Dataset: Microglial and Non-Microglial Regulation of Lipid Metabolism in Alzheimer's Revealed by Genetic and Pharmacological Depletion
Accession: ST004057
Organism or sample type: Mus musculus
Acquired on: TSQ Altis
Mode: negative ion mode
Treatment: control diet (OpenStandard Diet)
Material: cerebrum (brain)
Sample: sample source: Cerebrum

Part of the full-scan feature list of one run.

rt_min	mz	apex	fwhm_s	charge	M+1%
0.03	922.5	2.4e4	4	-	-
0.05	791.7	2.2e4	5	-	-
0.05	530.1	1.2e4	7	-	-
0.07	987.2	2.7e4	4	-	-
0.07	897.2	2.5e4	6	-	-
0.07	600.6	2.1e4	5	-	-
0.07	762.9	2.1e4	7	-	-
0.08	795.3	2.6e4	8	-	-
0.08	782.4	1.5e4	5	-	-
0.10	838.1	2.9e4	7	-	-
0.10	879.5	2.6e4	6	-	-
0.10	832.2	2.1e4	8	-	-
0.10	583.6	1.4e4	4	-	-
0.12	895.9	2.6e4	5	-	-
0.12	629.0	2.5e4	4	-	-
0.12	882.3	2.3e4	10	-	-
0.12	683.0	2.2e4	9	-	-
0.12	988.2	1.8e4	5	-	-
0.12	932.9	1.7e4	9	-	-
0.13	645.1	3.1e4	8	1	42
0.13	757.6	3.1e4	4	-	-
0.13	907.1	2.8e4	7	-	-
0.13	670.9	2.0e4	7	-	-
0.13	761.1	1.9e4	5	-	-
0.13	534.8	1.4e4	6	-	-
0.13	568.0	1.4e4	7	-	-
0.13	572.1	1.3e4	5	-	-
0.13	569.7	1.3e4	5	-	-
0.13	619.2	1.1e4	5	-	-
0.15	984.9	2.8e4	7	-	-
0.15	573.0	2.3e4	5	-	-
0.15	747.0	1.9e4	4	-	-
0.15	742.0	1.6e4	9	-	-
0.15	642.0	1.5e4	5	-	-
0.15	584.1	9.3e3	6	-	-
0.17	963.3	3.1e4	8	-	-
0.17	794.1	2.8e4	5	-	-
0.17	951.9	2.1e4	4	-	-
0.17	971.3	2.0e4	8	-	-
0.17	550.0	1.6e4	11	-	-
0.17	502.6	1.5e4	11	-	-
0.18	884.8	2.9e4	9	-	-
0.18	595.1	1.8e4	3	-	-
0.18	703.0	1.6e4	11	-	-
0.18	598.1	1.6e4	8	-	-
0.20	862.3	3.4e4	13	-	-
0.20	882.9	2.9e4	6	-	-
0.20	849.9	2.3e4	7	-	-
0.20	714.2	2.0e4	4	-	-
0.20	681.9	2.0e4	9	-	-
0.20	518.1	1.7e4	5	-	-
0.20	980.2	1.7e4	18	-	-
0.20	997.8	1.6e4	9	-	-
0.20	638.1	1.2e4	5	-	-
0.22	860.8	5.0e4	5	1	60
0.22	753.2	3.4e4	8	-	-
0.22	754.8	3.4e4	8	-	-
0.22	953.8	3.2e4	8	-	-
0.22	987.8	3.1e4	11	1	89
0.22	607.3	3.1e4	7	-	-
0.22	902.8	2.8e4	5	-	-
0.22	732.3	2.5e4	6	-	-
0.22	957.7	2.3e4	11	-	-
0.22	957.2	2.0e4	7	-	-
0.22	734.1	1.8e4	13	-	-
0.23	786.5	3.6e4	16	-	-
0.23	754.1	3.4e4	8	-	-
0.23	933.5	3.4e4	5	-	-
0.23	929.8	3.1e4	12	-	-
0.23	914.7	2.8e4	8	-	-
0.23	947.7	2.6e4	28	-	-
0.23	695.2	2.6e4	13	-	-
0.23	587.3	2.5e4	5	-	-
0.23	938.4	2.5e4	6	-	-
0.23	958.5	2.5e4	6	-	-
0.23	512.3	2.4e4	6	-	-
0.23	945.1	1.7e4	5	-	-
0.23	667.2	1.7e4	13	-	-
0.25	798.9	6.6e4	4	-	-
0.25	824.5	6.0e4	5	-	-
0.25	758.4	4.8e4	5	-	-
0.25	763.4	4.7e4	25	-	-
0.25	778.9	4.6e4	7	-	-
0.25	721.5	4.2e4	30	-	-
0.25	613.4	4.0e4	17	-	-
0.25	685.9	3.7e4	7	-	-
0.25	569.5	3.7e4	6	-	-
0.25	513.2	3.6e4	6	-	-
0.25	817.5	3.3e4	24	-	-
0.25	880.2	3.2e4	6	-	-
0.25	705.5	3.2e4	6	-	-
0.25	633.3	3.2e4	7	-	-
0.25	850.6	3.1e4	9	-	-
0.25	537.2	3.0e4	17	-	-
0.25	896.4	3.0e4	18	-	-
0.25	869.1	3.0e4	11	-	-
0.25	579.4	2.9e4	5	-	-
0.25	898.5	2.8e4	9	-	-
0.25	830.8	2.7e4	4	-	-
0.25	864.0	2.7e4	8	-	-
0.25	636.5	2.4e4	7	-	-
0.25	518.4	1.8e4	14	-	-
0.25	576.4	1.7e4	6	-	-
0.27	765.5	4.7e4	14	-	-
0.27	942.4	4.1e4	7	-	-
0.27	883.3	4.0e4	19	-	-
0.27	923.6	3.5e4	15	1	92
0.27	885.2	3.5e4	17	-	-
0.27	864.9	3.5e4	15	-	-
0.27	877.4	3.5e4	7	-	-
0.27	903.4	3.4e4	17	1	62
0.27	972.5	3.2e4	28	-	-
0.27	863.2	3.1e4	7	-	-
0.27	871.2	3.0e4	17	-	-
0.27	803.8	3.0e4	17	-	-
0.27	928.7	2.6e4	12	-	-
0.27	661.3	2.6e4	9	-	-
0.27	943.0	2.4e4	9	-	-
0.27	999.3	2.3e4	10	-	-
0.27	966.7	2.2e4	7	-	-
0.27	585.7	2.1e4	8	-	-
0.27	710.1	2.0e4	6	-	-
0.27	637.4	1.9e4	8	-	-
0.27	568.6	1.8e4	8	-	-
0.28	813.6	5.7e4	8	-	-
0.28	818.6	4.1e4	40	-	-
0.28	909.5	4.0e4	9	-	-
0.28	800.4	3.7e4	6	-	-
0.28	697.6	3.7e4	13	-	-
0.28	978.4	3.6e4	8	-	-
0.28	905.6	3.4e4	45	-	-
0.28	977.2	3.2e4	8	-	-
0.28	717.0	2.5e4	12	-	-
0.28	582.3	2.2e4	11	-	-
0.28	654.0	2.1e4	7	-	-
0.28	520.3	2.1e4	20	-	-
0.28	985.2	1.9e4	14	-	-
0.28	625.6	1.9e4	7	-	-
0.28	508.2	1.9e4	6	-	-
0.28	725.9	1.3e4	11	-	-
0.30	873.4	4.8e4	13	-	-
0.30	785.4	4.4e4	17	-	-
0.30	575.2	3.9e4	8	-	-
0.30	523.5	3.8e4	7	-	-
0.30	855.4	3.5e4	20	-	-
0.30	982.8	3.3e4	8	-	-
0.30	954.4	3.3e4	17	-	-
0.30	626.4	3.1e4	11	-	-
0.30	757.6	3.1e4	4	-	-
0.30	963.7	2.9e4	8	-	-
0.30	670.2	2.7e4	6	-	-
0.30	912.9	2.6e4	11	-	-
0.30	945.6	2.6e4	6	-	-
0.30	925.2	2.6e4	14	-	-
0.30	812.2	2.6e4	14	-	-
0.30	612.3	2.4e4	8	-	-
0.30	555.3	2.3e4	11	-	-
0.30	652.4	2.2e4	10	-	-
0.30	970.2	2.2e4	18	-	-
0.30	594.1	2.1e4	4	-	-
0.30	928.2	1.9e4	16	-	-
0.32	675.4	4.6e4	14	-	-
0.32	894.7	4.2e4	28	-	-
0.32	992.5	4.1e4	9	-	-
0.32	875.6	3.9e4	10	-	-
0.32	511.3	3.6e4	14	-	-
0.32	868.2	3.5e4	7	-	-
0.32	677.5	3.2e4	10	-	-
0.32	949.6	3.2e4	6	-	-
0.32	573.4	3.2e4	10	-	-
0.32	952.6	3.1e4	18	-	-
0.32	999.5	2.7e4	10	-	-
0.32	735.2	2.2e4	4	-	-
0.32	621.9	1.3e4	16	-	-
0.33	866.5	4.7e4	41	-	-
0.33	832.3	4.7e4	6	-	-
0.33	777.5	4.2e4	27	-	-
0.33	851.5	3.8e4	12	1	77
0.33	880.6	3.7e4	29	-	-
0.33	505.3	3.5e4	9	-	-
0.33	503.3	3.5e4	15	-	-
0.33	969.7	3.5e4	22	-	-
0.33	968.4	3.3e4	16	-	-
0.33	960.2	3.3e4	11	-	-
0.33	982.5	3.2e4	14	-	-
0.33	956.7	3.1e4	11	-	-
0.33	818.9	3.0e4	5	-	-
0.33	872.6	2.9e4	7	1	62
0.33	706.2	2.9e4	4	-	-
0.33	669.2	2.8e4	21	-	-
0.33	644.5	2.7e4	8	-	-
0.33	977.8	2.5e4	12	-	-
0.33	876.1	2.3e4	22	-	-
0.35	551.4	6.2e4	35	-	-
0.35	894.3	3.7e4	3	-	-
0.35	620.4	3.6e4	18	-	-
0.35	957.4	3.3e4	16	1	77
0.35	944.7	3.1e4	20	-	-
0.35	978.7	3.0e4	10	-	-
0.35	896.9	3.0e4	15	-	-
